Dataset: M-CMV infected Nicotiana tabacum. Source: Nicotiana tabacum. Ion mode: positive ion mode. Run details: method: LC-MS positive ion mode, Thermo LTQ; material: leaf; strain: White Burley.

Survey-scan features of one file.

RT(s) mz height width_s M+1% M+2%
70 360.3 5.7e4 3 - -
72 93.0 3.4e5 5 5 -
75 159.1 1.8e5 9 17 -
76 210.0 8.7e5 5 8 2
76 438.0 8.0e4 5 - -
77 202.2 8.4e5 2 13 -
77 316.1 5.5e4 4 16 -
77 222.0 2.3e5 3 12 -
77 323.8 5.5e4 7 - -
78 357.3 1.8e5 1 23 -
79 179.1 4.7e5 2 18 -
79 332.3 3.0e5 1 17 4
79 161.1 5.3e6 2 13 -
79 124.1 1.8e5 2 7 -
79 439.0 5.5e4 2 - -
79 256.2 8.0e4 2 15 -
80 130.0 9.1e4 2 - -
81 138.0 1.4e6 2 10 1
81 323.0 6.8e4 2 - -
81 370.3 5.6e4 2 - -
82 186.0 4.2e6 2 11 2
82 371.0 5.6e5 2 19 4
82 367.0 7.4e4 2 26 5
82 182.0 3.9e5 2 10 6
83 102.1 9.4e4 17 - -
83 245.0 5.9e5 2 13 4
85 330.2 7.8e4 1 14 -
85 256.1 2.2e5 2 10 6
86 136.0 1.4e5 2 - -
86 168.1 1.1e5 2 - -
87 205.0 1.8e5 3 15 -
87 188.1 5.7e4 2 - -
88 132.0 1.8e6 2 8 -
88 123.1 8.3e4 2 - -
88 176.0 8.0e4 2 - -
88 307.1 5.6e4 2 14 -
90 268.2 1.3e5 2 - -
90 304.1 5.7e4 9 - -
91 207.9 1.0e5 2 17 -
91 135.1 2.0e7 2 6 1
91 268.9 8.6e5 2 12 1
91 590.1 8.4e4 2 21 8
91 157.1 7.9e4 2 - -
91 413.1 7.7e4 2 28 -
92 132.1 1.6e6 2 9 -
92 266.1 7.9e4 2 - -
92 346.2 7.4e4 2 17 -
92 348.2 1.2e5 2 17 -
94 284.1 3.8e5 2 14 -
94 168.1 1.0e5 2 - -
94 126.0 7.6e4 2 - -
98 474.5 6.3e4 2 23 5
98 88.0 6.2e4 2 - -
98 169.1 1.8e5 2 14 -
101 270.1 7.5e4 2 - -
102 88.0 5.8e6 2 5 -
102 96.1 2.0e5 4 - -
102 328.1 6.5e4 3 19 -
103 168.1 1.3e5 2 - -
105 443.3 8.9e4 2 23 -
105 243.3 5.5e4 2 - -
105 287.2 6.2e4 3 22 -
106 282.1 1.4e5 3 15 -
106 96.0 1.1e5 5 - -
106 270.1 3.0e5 2 12 3
108 159.2 8.8e4 2 - -
109 220.1 8.7e5 2 9 6
109 439.0 1.5e5 2 23 18
109 461.0 6.3e4 2 21 24
109 242.1 6.2e4 3 - -
111 374.2 6.5e4 2 21 -
111 185.1 7.0e4 2 - -
113 96.2 1.4e5 3 - -
113 243.2 9.8e4 1 - -
113 303.3 6.5e4 2 - -
113 174.1 4.7e6 2 10 1
113 173.2 2.5e6 2 - -
113 347.1 2.1e5 2 15 4
113 346.1 1.7e5 2 - -
113 196.0 9.9e4 6 - -
114 172.2 1.7e6 2 - -
114 171.2 5.6e5 2 - -
114 345.2 2.1e5 2 - -
114 344.1 1.3e5 2 - -
115 166.1 4.5e6 2 11 1
115 331.0 2.2e5 2 - -
115 188.1 7.3e4 2 - -
118 122.0 7.8e6 2 9 1
118 195.0 8.6e4 3 - -
118 243.0 1.1e5 2 27 -
118 400.1 8.5e4 3 25 10
120 95.7 7.1e4 3 - -
121 184.1 7.0e4 2 - -
122 348.2 9.4e4 2 20 -
122 212.1 1.0e5 2 18 -
123 316.3 1.9e5 2 21 -
126 220.2 4.8e5 2 10 2
126 242.2 8.4e4 2 14 -
127 250.2 1.6e5 2 24 -
129 448.4 2.5e5 2 26 5
